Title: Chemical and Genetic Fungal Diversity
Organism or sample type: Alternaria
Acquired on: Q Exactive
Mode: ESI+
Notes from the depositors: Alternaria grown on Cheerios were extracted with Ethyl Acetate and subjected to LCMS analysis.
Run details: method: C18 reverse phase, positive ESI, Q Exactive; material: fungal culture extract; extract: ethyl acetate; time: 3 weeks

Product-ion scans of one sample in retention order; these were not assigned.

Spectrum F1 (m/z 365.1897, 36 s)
109.1010 2
119.0854 2
121.1004 2
123.0436 3
141.0543 2
147.1165 2
151.0724 100
152.0776 3
153.0880 21
165.0882 3
183.0986 61
184.1010 2
189.1634 5
195.0986 5
221.1169 2
227.1248 8
296.0086 2
311.2009 3
329.2106 8
347.2200 5

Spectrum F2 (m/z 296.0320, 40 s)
69.0700 4
70.0287 4
81.0698 5
95.0855 5
105.9778 10
158.9850 8
168.9687 6
174.0216 31
186.9797 10
200.9960 5
203.9781 6
204.9904 77
223.0008 61
237.9656 21
241.0853 5
243.0056 10
244.8852 7
254.9902 15
255.1194 13
259.0958 5
261.0169 6
272.0809 8
272.8809 5
273.0163 100
274.0191 7
277.2152 8
291.0265 16
296.0325 22

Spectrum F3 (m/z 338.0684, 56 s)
118.0649 3
130.0649 3
146.0596 5
158.0598 9
162.0787 3
163.0862 4
173.0702 2
175.0863 4
176.0704 8
184.1693 21
196.9772 2
206.0365 5
212.9716 9
219.0314 6
226.9506 14
230.9820 4
240.9663 45
241.9684 3
255.0087 7
258.9768 8
273.0189 100
274.0224 7
285.0186 76
286.0219 6
303.0290 29
304.0316 2
315.0380 3

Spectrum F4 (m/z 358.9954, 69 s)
159.0816 6
191.0695 39
215.1392 5
219.0650 27
243.0646 22
245.0438 10
246.0506 7
259.0600 16
261.0754 82
262.0793 17
263.0555 30
271.9609 25
272.0333 8
272.0788 9
273.9779 8
275.9986 7
278.0495 8
279.0863 10
287.0544 6
289.9723 39
299.9546 6
305.0645 90
306.0678 20
317.9677 7
323.0758 69
324.0793 18
331.0720 9
358.9955 100

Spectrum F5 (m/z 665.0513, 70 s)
126.0171 3
182.1221 3
262.1436 3
343.0213 94
344.0245 17
345.0188 100
383.0644 4
383.1401 7
384.1431 7
439.1971 6
440.2048 6
495.2632 8
496.2675 18
536.0355 4
552.3318 6
608.3910 5

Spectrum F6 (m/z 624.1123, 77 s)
56.9650 9
184.0279 3
190.0163 4
208.0278 43
226.0383 100
227.0415 3
231.0438 2
244.0488 8
249.0544 4
252.0176 7
270.0281 2
299.0679 4
317.0792 3
341.0801 33
342.0831 3
343.0607 3
359.0907 13
385.0688 4
429.0578 4

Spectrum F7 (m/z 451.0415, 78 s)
134.0598 7
181.9901 4
187.9991 26
206.0095 21
219.9885 12
224.0001 24
230.0096 100
231.0127 4
248.0203 48
255.0308 8
271.0262 7
273.0419 39
273.9995 30
274.0444 8
292.0103 12
300.0318 13
321.0518 27
363.0621 75
364.0850 44
365.0410 6
365.0861 12
386.0680 18
388.0829 26
389.0408 10
389.0880 7
406.0930 28
407.0501 6
407.0980 10

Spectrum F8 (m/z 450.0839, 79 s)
134.0598 14
187.9990 14
205.9894 9
206.0099 10
219.9886 8
223.9999 46
230.0096 80
242.0105 9
248.0205 31
255.0311 18
271.0269 11
273.0416 86
273.9997 24
292.0105 9
300.0314 20
321.0513 22
346.0724 12
362.0672 10
363.0629 76
364.0826 100
365.0863 11
386.0668 36
388.0830 57
405.0869 26
406.0930 74
407.0508 7
407.0959 9
450.0808 6

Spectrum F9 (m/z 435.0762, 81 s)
134.0599 13
136.0394 6
149.0234 5
154.0235 6
178.0497 11
196.0341 41
196.0607 5
203.9763 6
221.9867 5
226.0386 12
232.0078 43
233.0102 4
240.0239 45
257.0696 9
265.0623 5
275.0801 8
281.0395 17
305.0396 4
308.9012 4
323.0499 100
324.0514 17
326.9122 11
347.0493 23
365.0601 4
367.0385 4
371.0333 10
390.1217 7
415.0693 5

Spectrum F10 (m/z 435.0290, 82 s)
62.9818 4
134.0597 14
136.0391 6
154.0235 9
178.0493 10
196.0342 42
196.0606 5
203.9767 5
208.0079 5
208.0280 6
226.0383 17
231.0123 4
232.0079 45
240.0239 44
257.0686 12
275.0801 8
281.0397 13
305.0403 6
322.0534 9
323.0498 100
324.0512 14
326.9111 10
329.0695 4
347.0488 23
365.0598 5
371.0357 11
390.1217 10
415.0692 5

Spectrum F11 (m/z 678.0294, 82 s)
140.1462 5
168.8926 5
254.9492 7
255.9574 7
297.9679 37
310.9784 11
328.9879 53
341.9570 8
346.9992 26
352.9914 9
370.9992 100
388.0034 9
389.0097 59
390.0038 6
413.0084 62
414.9904 33
423.0833 6
426.9853 7
430.0089 7
431.0196 31
438.9901 10
444.9952 7
457.0001 43
482.9790 37
500.9890 35
503.0454 23
545.0551 9

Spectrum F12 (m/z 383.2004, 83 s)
56.9649 2
102.0541 3
103.9592 2
134.0596 3
139.0723 45
151.0723 100
152.0758 3
153.0882 16
163.0725 13
165.0878 9
165.8771 2
167.1062 2
167.2130 2
169.0828 30
171.0984 10
181.0832 22
183.0984 49
195.0978 23
201.1086 3
208.0283 4
213.1091 9
224.0001 3
226.0383 19
227.0423 3
276.2910 2
289.1375 4
333.1610 3
333.3872 3
